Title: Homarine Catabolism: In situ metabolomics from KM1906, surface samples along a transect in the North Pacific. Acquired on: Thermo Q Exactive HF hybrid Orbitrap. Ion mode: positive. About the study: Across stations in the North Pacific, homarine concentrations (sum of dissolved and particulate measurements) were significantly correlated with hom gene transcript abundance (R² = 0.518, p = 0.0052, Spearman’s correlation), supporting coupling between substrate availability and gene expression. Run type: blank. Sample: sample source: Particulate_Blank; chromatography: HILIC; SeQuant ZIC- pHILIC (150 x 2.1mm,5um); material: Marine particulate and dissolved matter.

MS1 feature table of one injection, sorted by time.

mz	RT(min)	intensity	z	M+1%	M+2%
280.999	11.21	4.4e4	-	-	-
584.920	11.21	4.2e4	-	-	-
152.036	11.21	4.1e4	-	-	-
671.865	11.21	4.1e4	-	-	-
309.992	11.21	3.8e4	-	-	-
130.050	11.22	5.9e4	-	-	-
227.261	11.22	5.1e4	-	-	-
116.989	11.22	5.1e4	-	-	-
119.036	11.22	3.4e4	-	-	-
271.008	11.24	1.3e5	-	-	-
543.943	11.24	7.5e4	-	-	-
647.885	11.24	6.9e4	-	-	-
124.004	11.24	6.1e4	-	-	-
649.884	11.24	5.7e4	-	-	-
130.134	11.24	5.7e4	-	-	-
218.003	11.24	5.5e4	-	-	-
523.897	11.24	4.5e4	-	-	-
354.978	11.24	4.4e4	-	-	-
524.898	11.24	4.3e4	-	-	-
280.003	11.24	4.2e4	-	-	-
310.988	11.24	3.9e4	-	-	-
219.990	11.24	2.7e4	-	-	-
396.971	11.25	1.2e5	-	-	-
221.024	11.25	9.2e4	-	-	-
180.045	11.25	7.3e4	-	-	-
416.979	11.25	6.5e4	-	-	-
626.911	11.25	5.6e4	-	-	-
711.882	11.25	5.0e4	-	-	-
97.077	11.25	4.9e4	-	-	-
231.983	11.25	4.9e4	-	-	-
545.941	11.25	3.8e4	-	-	-
295.978	11.25	3.1e4	-	-	-
712.811	11.25	2.8e4	-	-	-
119.069	11.27	1.4e5	-	-	-
147.077	11.27	1.2e5	-	-	-
454.961	11.27	9.4e4	-	-	-
340.084	11.27	9.3e4	-	-	-
99.056	11.27	8.2e4	-	-	-
455.963	11.27	5.3e4	-	-	-
410.971	11.27	5.2e4	-	-	-
120.033	11.27	4.3e4	-	-	-
734.855	11.27	4.0e4	-	-	-
449.338	11.27	3.3e4	-	-	-
99.041	11.27	3.1e4	-	-	-
162.985	11.27	3.0e4	-	-	-
371.992	11.27	3.0e4	-	-	-
141.074	11.29	1.2e5	-	-	-
73.533	11.29	1.0e5	-	-	-
179.997	11.29	7.7e4	-	-	-
197.995	11.29	6.2e4	-	-	-
603.894	11.29	5.0e4	-	-	-
124.100	11.29	3.6e4	-	-	-
267.977	11.29	3.6e4	-	-	-
481.941	11.29	3.4e4	-	-	-
96.056	11.29	3.1e4	-	-	-
199.054	11.29	3.1e4	-	-	-
629.912	11.29	2.8e4	-	-	-
65.012	11.29	2.6e4	-	-	-
239.985	11.30	1.3e5	-	-	-
238.988	11.30	1.2e5	-	-	-
605.894	11.30	5.2e4	1	43	-
98.097	11.30	4.8e4	-	-	-
97.085	11.30	4.1e4	-	-	-
142.080	11.30	3.4e4	-	-	-
167.062	11.30	2.8e4	-	-	-
222.025	11.30	2.7e4	-	-	-
398.968	11.32	6.6e4	-	-	-
370.991	11.32	5.7e4	-	-	-
76.076	11.32	5.5e4	-	-	-
164.137	11.32	4.0e4	-	-	-
137.056	11.32	2.6e4	-	-	-
122.097	11.33	3.9e4	-	-	-
184.170	11.35	9.1e4	-	-	-
227.257	11.35	5.0e4	-	-	-
229.073	11.35	3.8e4	-	-	-
105.045	11.36	4.3e4	-	-	-
123.396	11.36	4.1e4	-	-	-
139.027	11.38	3.8e4	-	-	-
117.066	11.38	2.9e4	-	-	-
98.985	11.38	2.7e4	-	-	-
95.050	11.39	9.1e4	-	-	-
80.980	11.39	4.0e4	-	-	-
153.033	11.39	3.1e4	-	-	-
181.123	11.39	2.7e4	-	-	-
241.155	11.41	4.9e4	-	-	-
89.080	11.41	3.7e4	-	-	-
136.062	11.41	3.0e4	-	-	-
102.034	11.41	2.9e4	-	-	-
501.950	11.41	2.8e4	-	-	-
680.481	11.41	2.8e4	-	-	-
343.154	11.42	4.3e4	-	-	-
201.018	11.44	3.1e4	-	-	-
118.123	11.45	4.0e4	-	-	-
189.114	11.45	3.7e4	-	-	-
396.037	11.45	3.6e4	-	-	-
354.052	11.45	3.0e4	-	-	-
355.935	11.47	8.0e4	-	-	-
101.028	11.47	4.5e4	-	-	-
219.990	11.47	3.5e4	-	-	-
67.042	11.47	3.0e4	-	-	-
316.000	11.47	2.8e4	-	-	-
95.050	11.48	7.3e4	-	-	-
272.970	11.48	5.0e4	-	-	-
236.074	11.48	3.1e4	-	-	-
252.144	11.48	2.8e4	-	-	-
419.316	11.48	2.8e4	-	-	-
61.049	11.51	3.3e4	-	-	-
123.396	11.51	2.8e4	-	-	-
146.093	11.53	1.2e5	-	-	-
106.050	11.53	1.2e5	-	-	-
241.004	11.53	4.0e4	-	-	-
190.108	11.55	1.4e5	-	-	-
117.114	11.55	3.4e4	-	-	-
354.099	11.56	8.3e4	-	-	-
97.085	11.58	3.0e4	-	-	-
216.096	11.59	4.6e4	-	-	-
90.056	11.59	4.3e4	-	-	-
145.986	11.59	2.6e4	-	-	-
343.296	11.61	4.6e4	-	-	-
230.140	11.61	4.1e4	-	-	-
358.202	11.61	3.0e4	-	-	-
133.059	11.62	9.8e4	-	-	-
301.132	11.62	4.2e4	-	-	-
239.128	11.62	2.6e4	-	-	-
81.071	11.62	2.6e4	-	-	-
186.107	11.64	5.4e4	-	-	-
564.131	11.64	4.6e4	-	-	-
399.115	11.64	3.8e4	-	-	-
80.980	11.64	2.8e4	-	-	-
125.091	11.64	2.7e4	-	-	-
270.119	11.64	2.6e4	-	-	-
337.153	11.65	1.4e5	-	-	-
355.164	11.65	7.5e4	-	-	-
253.078	11.65	5.1e4	-	-	-
365.106	11.65	4.0e4	-	-	-
111.069	11.67	1.2e5	-	-	-
151.070	11.67	1.1e5	-	-	-
376.143	11.67	1.1e5	-	-	-
339.265	11.67	6.6e4	-	-	-
169.080	11.67	5.3e4	-	-	-
374.195	11.67	4.5e4	-	-	-
101.028	11.67	4.0e4	-	-	-
89.042	11.68	8.4e4	-	-	-
376.130	11.68	3.8e4	-	-	-
95.050	11.70	1.0e5	-	-	-
102.046	11.70	8.8e4	-	-	-
400.222	11.70	5.3e4	-	-	-
143.154	11.70	3.1e4	-	-	-
128.107	11.70	2.9e4	-	-	-
360.151	11.71	6.9e4	-	-	-
360.181	11.71	3.7e4	-	-	-
153.091	11.71	3.0e4	-	-	-
129.102	11.71	2.9e4	-	-	-
73.048	11.71	2.8e4	-	-	-
297.049	11.73	7.2e4	-	-	-
204.118	11.73	4.2e4	-	-	-
227.258	11.73	3.7e4	-	-	-
410.971	11.73	2.7e4	-	-	-
503.913	11.73	2.7e4	-	-	-
352.059	11.73	2.5e4	-	-	-
76.040	11.74	2.7e4	-	-	-
171.138	11.74	2.5e4	-	-	-
112.062	11.76	1.3e5	-	-	-
354.060	11.76	7.4e4	-	-	-
127.073	11.76	6.4e4	-	-	-
105.074	11.76	5.8e4	-	-	-
69.046	11.76	5.6e4	-	-	-
120.056	11.76	4.6e4	-	-	-
229.073	11.76	3.9e4	-	-	-
85.052	11.76	3.2e4	-	-	-
137.056	11.76	2.9e4	-	-	-
98.978	11.76	2.7e4	-	-	-
336.326	11.77	4.5e4	-	-	-
197.995	11.77	3.6e4	-	-	-
109.077	11.77	3.1e4	-	-	-
99.041	11.77	2.9e4	-	-	-
167.107	11.77	2.7e4	-	-	-
84.056	11.77	2.6e4	-	-	-
316.000	11.77	2.6e4	-	-	-
144.139	11.77	2.6e4	-	-	-
106.087	11.79	7.2e4	-	-	-
207.073	11.79	5.6e4	-	-	-
96.056	11.79	4.5e4	-	-	-
151.097	11.79	2.7e4	-	-	-
97.051	11.79	2.5e4	-	-	-
183.036	11.80	4.3e4	-	-	-
240.143	11.80	4.0e4	-	-	-
136.062	11.80	3.5e4	-	-	-
193.002	11.80	3.4e4	-	-	-
123.113	11.80	2.9e4	-	-	-
167.047	11.82	1.1e5	-	-	-
324.077	11.82	6.6e4	-	-	-
199.170	11.82	4.2e4	-	-	-
109.102	11.82	3.5e4	-	-	-
60.067	11.82	3.5e4	-	-	-
99.981	11.82	2.9e4	-	-	-
318.975	11.82	2.9e4	-	-	-
228.020	11.82	2.9e4	-	-	-
139.050	11.82	2.6e4	-	-	-
341.104	11.83	1.0e5	-	-	-
